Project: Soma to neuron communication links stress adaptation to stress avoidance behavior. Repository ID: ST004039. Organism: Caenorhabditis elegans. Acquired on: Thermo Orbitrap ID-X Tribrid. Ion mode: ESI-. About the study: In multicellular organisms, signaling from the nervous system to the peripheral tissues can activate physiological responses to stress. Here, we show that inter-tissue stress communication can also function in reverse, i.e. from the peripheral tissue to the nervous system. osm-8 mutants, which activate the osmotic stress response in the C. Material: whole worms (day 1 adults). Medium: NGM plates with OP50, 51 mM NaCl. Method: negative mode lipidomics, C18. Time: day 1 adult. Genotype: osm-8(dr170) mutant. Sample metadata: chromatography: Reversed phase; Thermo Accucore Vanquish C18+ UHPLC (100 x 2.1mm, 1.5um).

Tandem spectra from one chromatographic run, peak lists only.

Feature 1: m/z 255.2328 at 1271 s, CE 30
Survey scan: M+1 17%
(255.2013 35),
(255.2328 1000)

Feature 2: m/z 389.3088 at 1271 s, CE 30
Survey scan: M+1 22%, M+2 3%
(59.0138 1000)

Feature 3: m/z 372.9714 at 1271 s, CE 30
(59.0139 303),
(61.9883 1000),
(143.9915 221),
(332.3137 124)

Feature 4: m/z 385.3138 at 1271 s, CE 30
(51.9157 629),
(61.0503 706),
(129.8776 576),
(155.0808 628),
(369.2852 1000)

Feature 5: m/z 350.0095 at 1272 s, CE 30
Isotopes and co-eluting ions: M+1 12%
(59.0138 258),
(61.9884 89),
(96.8606 91),
(121.0295 1000)

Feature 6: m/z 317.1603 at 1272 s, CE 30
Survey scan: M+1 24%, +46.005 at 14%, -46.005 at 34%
(59.0138 1000),
(60.8879 287),
(90.1049 307),
(98.0974 297),
(317.1631 750)

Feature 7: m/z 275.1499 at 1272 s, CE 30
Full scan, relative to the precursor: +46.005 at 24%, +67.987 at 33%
(59.0140 549),
(64.6757 365),
(85.6228 453),
(108.9630 367),
(129.4732 325),
(207.7445 390),
(275.1524 1000)

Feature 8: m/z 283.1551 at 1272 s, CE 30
(283.2641 1000),
(283.3464 7)

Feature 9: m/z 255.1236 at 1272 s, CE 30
(255.2014 37),
(255.2327 1000)

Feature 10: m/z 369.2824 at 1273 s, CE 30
(59.0138 539),
(61.9886 198),
(99.0085 214),
(141.0167 206),
(369.2793 1000)

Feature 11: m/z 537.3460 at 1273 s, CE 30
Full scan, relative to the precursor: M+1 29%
(59.0139 1000),
(73.6193 350),
(104.2664 372),
(151.4114 348),
(151.5282 374),
(179.7725 335),
(222.0720 335),
(477.3256 782)

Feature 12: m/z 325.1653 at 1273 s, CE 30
(246.1883 263),
(293.1063 313),
(325.1700 1000)

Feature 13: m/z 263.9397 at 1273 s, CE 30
(70.0740 880),
(82.7657 819),
(93.4013 1000),
(137.0985 843),
(148.1070 820)

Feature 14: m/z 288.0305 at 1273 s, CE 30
(59.0139 1000),
(203.9730 141),
(227.9731 161),
(228.9804 43)

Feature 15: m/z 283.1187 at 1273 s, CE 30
(282.2525 11),
(283.2642 1000),
(283.3472 7)

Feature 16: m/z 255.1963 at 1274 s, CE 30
(255.1617 8),
(255.2012 35),
(255.2328 1000),
(255.2869 6),
(255.3035 7)

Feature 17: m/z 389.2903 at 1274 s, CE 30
(59.0138 1000)

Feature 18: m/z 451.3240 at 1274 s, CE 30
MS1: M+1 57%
(58.6549 135),
(59.1936 160),
(62.2218 138),
(111.1443 203),
(121.0292 1000),
(319.9157 141)

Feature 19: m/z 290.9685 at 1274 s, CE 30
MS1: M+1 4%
(54.1216 42),
(59.0137 111),
(61.9882 1000),
(74.2536 48),
(244.9762 53)

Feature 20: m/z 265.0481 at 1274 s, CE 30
(53.2244 240),
(55.8430 258),
(78.4437 235),
(79.3822 239),
(85.1122 227),
(121.0299 1000),
(121.5428 212),
(249.4556 284)

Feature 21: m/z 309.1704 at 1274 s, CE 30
(59.9482 982),
(183.1092 902),
(233.2924 1000)

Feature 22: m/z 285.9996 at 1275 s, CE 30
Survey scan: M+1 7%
(59.0138 1000),
(69.0138 75),
(201.9786 161),
(225.9794 192)

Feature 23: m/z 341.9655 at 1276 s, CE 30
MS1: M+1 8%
(61.9885 118),
(68.9957 141),
(69.7271 142),
(75.2973 101),
(75.8083 111),
(88.3979 104),
(97.2891 122),
(112.9852 1000)

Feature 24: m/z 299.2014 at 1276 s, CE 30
(50.9847 316),
(59.0139 989),
(187.0743 366),
(217.0043 704),
(299.1990 1000)

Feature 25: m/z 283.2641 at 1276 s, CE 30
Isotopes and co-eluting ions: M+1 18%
(283.2643 1000),
(283.3468 8)

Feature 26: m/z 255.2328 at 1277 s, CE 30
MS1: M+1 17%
(255.1630 8),
(255.2040 28),
(255.2328 1000)

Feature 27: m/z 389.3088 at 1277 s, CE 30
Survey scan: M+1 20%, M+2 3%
(59.0138 1000)

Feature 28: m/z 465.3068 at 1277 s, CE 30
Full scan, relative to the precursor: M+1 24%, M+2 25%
(59.0138 1000),
(338.1637 117),
(405.2880 341),
(406.2820 115)

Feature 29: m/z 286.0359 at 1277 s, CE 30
(59.0138 1000),
(90.8921 69),
(201.9792 161),
(225.9788 166),
(242.7919 70)

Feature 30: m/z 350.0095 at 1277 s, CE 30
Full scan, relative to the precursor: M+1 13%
(59.0138 231),
(61.9883 68),
(121.0294 1000)

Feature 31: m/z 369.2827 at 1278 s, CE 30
(59.0138 358),
(61.9882 178),
(99.0089 253),
(134.0070 129),
(197.0135 150),
(216.9603 142),
(369.2833 1000)

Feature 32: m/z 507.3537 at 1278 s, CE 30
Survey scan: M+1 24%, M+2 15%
(59.0138 1000),
(63.3900 296),
(64.4883 262),
(65.6631 227),
(98.6359 257),
(106.9826 283)

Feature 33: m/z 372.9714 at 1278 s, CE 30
(59.0138 178),
(59.9242 108),
(61.9882 1000),
(105.9823 101),
(252.7626 112)

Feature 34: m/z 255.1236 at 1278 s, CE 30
(255.2020 32),
(255.2328 1000)

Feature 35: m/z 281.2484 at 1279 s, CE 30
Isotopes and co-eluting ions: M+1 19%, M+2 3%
(281.1415 6),
(281.1689 6),
(281.1839 6),
(281.2486 1000),
(281.3119 5),
(281.3303 7)

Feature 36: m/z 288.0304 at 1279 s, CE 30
(59.0138 1000),
(185.9623 55),
(203.9729 118),
(227.9731 173),
(228.9806 46)

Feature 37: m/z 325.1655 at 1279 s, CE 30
(68.3842 227),
(82.2366 273),
(169.5499 268),
(208.5735 314),
(325.1683 1000)

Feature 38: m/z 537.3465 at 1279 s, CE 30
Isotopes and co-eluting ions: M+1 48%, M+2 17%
(59.0137 1000),
(59.2242 507),
(86.3539 525),
(87.8063 458),
(91.8482 488),
(101.2362 473),
(110.2691 489),
(197.7417 487),
(216.7437 469),
(477.3264 762)

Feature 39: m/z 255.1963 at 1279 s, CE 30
(255.1622 8),
(255.2029 31),
(255.2328 1000)

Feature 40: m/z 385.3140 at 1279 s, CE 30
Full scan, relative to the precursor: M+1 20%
(92.0800 439),
(332.7440 462),
(369.2832 1000),
(385.3127 889)

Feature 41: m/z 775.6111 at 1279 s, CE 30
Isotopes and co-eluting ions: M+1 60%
(522.3688 376),
(593.4197 370),
(649.0792 340),
(715.5912 1000)

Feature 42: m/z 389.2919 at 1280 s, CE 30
(59.0138 1000)

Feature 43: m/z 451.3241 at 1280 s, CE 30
(58.1401 162),
(100.7971 156),
(121.0293 1000)

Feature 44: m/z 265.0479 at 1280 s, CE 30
(95.8972 170),
(112.0302 166),
(121.0295 1000),
(237.0437 167)

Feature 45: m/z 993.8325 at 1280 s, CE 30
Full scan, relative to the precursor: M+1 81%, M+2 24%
(146.1059 1000),
(175.6017 913),
(257.8672 912),
(297.5071 890),
(375.3405 988)

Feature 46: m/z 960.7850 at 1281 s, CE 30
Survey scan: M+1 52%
(107.4861 840),
(205.0972 889),
(209.7536 975),
(220.5459 880),
(292.3719 1000),
(590.1797 934)

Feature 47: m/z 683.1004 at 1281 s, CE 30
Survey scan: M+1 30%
(127.6224 803),
(154.2863 827),
(212.2888 896),
(375.0724 878),
(573.5933 1000)

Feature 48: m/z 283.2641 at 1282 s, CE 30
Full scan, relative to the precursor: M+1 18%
(283.1825 5),
(283.2642 1000)

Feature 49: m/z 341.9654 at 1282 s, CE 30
(61.9884 132),
(68.9959 202),
(95.9028 103),
(112.9856 1000),
(141.1339 87),
(148.0992 97),
(219.7846 90),
(314.9402 85),
(323.9517 81)

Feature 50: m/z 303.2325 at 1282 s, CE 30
(59.0141 842),
(72.9929 769),
(85.0557 349),
(115.9571 400),
(297.2838 432),
(303.2310 1000)

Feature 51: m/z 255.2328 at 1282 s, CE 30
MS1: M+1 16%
(255.1614 6),
(255.2034 28),
(255.2328 1000),
(255.2872 5),
(255.3026 6)

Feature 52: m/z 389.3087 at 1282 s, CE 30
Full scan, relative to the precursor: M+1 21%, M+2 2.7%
(59.0138 1000)

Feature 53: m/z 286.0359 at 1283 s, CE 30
(59.0138 1000),
(67.9085 88),
(102.9246 78),
(201.9795 119),
(225.9790 205)

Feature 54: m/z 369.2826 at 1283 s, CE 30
(59.0139 312),
(60.0363 165),
(99.0088 264),
(101.1139 169),
(193.0727 154),
(369.2832 1000)

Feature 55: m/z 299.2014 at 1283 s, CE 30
(59.0140 604),
(83.9182 202),
(103.9018 218),
(144.8327 209),
(217.0036 270),
(299.2018 1000)

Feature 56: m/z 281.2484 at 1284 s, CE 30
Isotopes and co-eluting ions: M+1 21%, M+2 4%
(281.1841 7),
(281.2485 1000),
(281.3305 7)

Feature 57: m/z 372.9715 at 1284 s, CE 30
(59.0139 267),
(61.9882 1000),
(142.9437 153),
(143.9914 289)

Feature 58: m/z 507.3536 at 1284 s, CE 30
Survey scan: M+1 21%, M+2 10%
(59.0139 1000),
(60.9322 193),
(62.3146 209),
(66.2282 180),
(82.9522 183),
(234.4822 206)

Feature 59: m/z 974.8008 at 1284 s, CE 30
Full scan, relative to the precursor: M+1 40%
(243.5918 1000),
(247.1816 945)

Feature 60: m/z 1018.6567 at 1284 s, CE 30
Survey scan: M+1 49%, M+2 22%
(106.0374 943),
(166.2105 1000),
(213.0891 945),
(216.9719 913),
(673.8868 981)

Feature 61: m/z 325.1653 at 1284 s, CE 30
(59.0136 1000),
(210.9801 949)

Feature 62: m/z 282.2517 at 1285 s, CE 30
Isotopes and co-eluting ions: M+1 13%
(80.6988 76),
(107.5734 85),
(144.0155 79),
(270.6331 81),
(282.2520 1000)

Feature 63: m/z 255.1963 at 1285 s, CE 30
(255.2029 31),
(255.2328 1000)

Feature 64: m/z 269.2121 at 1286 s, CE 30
(128.2218 182),
(269.2124 1000)

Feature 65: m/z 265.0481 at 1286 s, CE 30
(54.2941 460),
(62.8683 468),
(85.0670 480),
(121.0301 1000),
(121.6915 521),
(178.7976 528)

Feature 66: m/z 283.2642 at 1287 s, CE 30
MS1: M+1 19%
(283.2642 1000)

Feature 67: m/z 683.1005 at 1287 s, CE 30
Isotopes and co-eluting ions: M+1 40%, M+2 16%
(211.2041 883),
(227.8093 1000),
(366.3495 917),
(388.2456 957)

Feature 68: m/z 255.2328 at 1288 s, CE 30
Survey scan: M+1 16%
(255.1615 8),
(255.2011 37),
(255.2328 1000),
(255.2875 6),
(255.3032 7)

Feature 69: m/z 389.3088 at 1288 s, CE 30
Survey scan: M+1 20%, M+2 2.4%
(59.0138 1000)

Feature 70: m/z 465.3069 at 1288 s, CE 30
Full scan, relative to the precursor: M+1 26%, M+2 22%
(58.0961 153),
(59.0137 1000),
(67.6608 140),
(71.3072 147),
(72.3164 154),
(84.8335 174),
(92.2905 132),
(106.2145 122),
(176.2660 135),
(198.5084 159),
(230.5796 139),
(405.2889 255),
(421.9299 136)

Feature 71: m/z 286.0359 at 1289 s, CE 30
(59.0138 1000),
(86.9351 59),
(183.9705 82),
(201.9787 88),
(223.0800 61),
(225.9794 117),
(279.2653 56)

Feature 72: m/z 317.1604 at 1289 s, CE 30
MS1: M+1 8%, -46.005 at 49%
(59.0138 1000),
(87.0088 470),
(141.9469 352),
(317.1583 627)

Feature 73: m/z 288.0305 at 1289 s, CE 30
(59.0139 1000),
(203.9731 140),
(227.9731 161),
(228.9803 44)

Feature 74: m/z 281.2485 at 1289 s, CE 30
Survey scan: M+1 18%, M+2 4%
(72.7569 14),
(72.7996 16),
(244.0604 12),
(281.2487 1000)

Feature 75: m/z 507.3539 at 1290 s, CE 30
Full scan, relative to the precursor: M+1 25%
(59.0138 1000),
(89.9743 206),
(99.2102 224),
(134.1092 209)

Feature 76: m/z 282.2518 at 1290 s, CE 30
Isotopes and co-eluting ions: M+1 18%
(96.2587 70),
(187.3733 65),
(212.5783 64),
(246.4569 69),
(282.2526 1000)

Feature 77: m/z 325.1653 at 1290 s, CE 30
(57.0098 264),
(84.0800 231),
(100.9788 249),
(190.1256 265),
(325.1699 1000)

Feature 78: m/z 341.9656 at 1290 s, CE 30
(61.9882 202),
(68.9959 175),
(91.5659 126),
(112.9858 1000)

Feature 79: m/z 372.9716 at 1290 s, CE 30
(59.0139 403),
(61.9882 1000),
(95.8712 138),
(105.8906 145),
(143.9916 369)

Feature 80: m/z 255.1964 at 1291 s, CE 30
(255.2042 26),
(255.2329 1000)

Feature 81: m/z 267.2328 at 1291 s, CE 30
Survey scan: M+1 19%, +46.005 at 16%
(56.2321 63),
(60.6541 70),
(105.0220 64),
(267.2332 1000)

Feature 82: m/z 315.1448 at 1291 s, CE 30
(54.9826 379),
(59.0138 1000),
(61.9881 512),
(201.7860 460)

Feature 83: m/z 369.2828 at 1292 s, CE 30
(59.0139 335),
(99.0090 205),
(140.0793 161),
(369.2836 1000)

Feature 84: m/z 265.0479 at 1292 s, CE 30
(101.0013 161),
(102.3556 138),
(118.2917 137),
(121.0294 1000),
(217.3083 162),
(263.4169 131)

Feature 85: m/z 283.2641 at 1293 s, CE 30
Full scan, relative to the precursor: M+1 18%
(283.1829 7),
(283.2643 1000),
(283.3291 5),
(283.3464 7)

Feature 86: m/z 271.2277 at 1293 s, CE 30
(87.0086 788),
(93.9835 455),
(125.9642 566),
(227.2105 568),
(271.2253 1000)

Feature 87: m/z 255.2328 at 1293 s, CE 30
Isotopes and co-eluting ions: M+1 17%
(255.1619 6),
(255.2044 25),
(255.2328 1000),
(255.3036 7)

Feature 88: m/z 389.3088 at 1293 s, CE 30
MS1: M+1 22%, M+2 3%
(59.0138 1000)

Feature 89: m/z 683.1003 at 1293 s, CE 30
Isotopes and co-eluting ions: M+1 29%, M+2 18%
(237.1034 815),
(281.2538 770),
(616.5643 1000),
(622.5773 988)

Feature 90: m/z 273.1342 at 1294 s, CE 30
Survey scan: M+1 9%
(72.0955 1000),
(85.9085 899),
(178.7814 867),
(180.7820 890),
(273.1315 969)

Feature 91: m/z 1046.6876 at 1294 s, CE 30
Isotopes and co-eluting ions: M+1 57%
(121.3964 1000),
(138.0151 801)
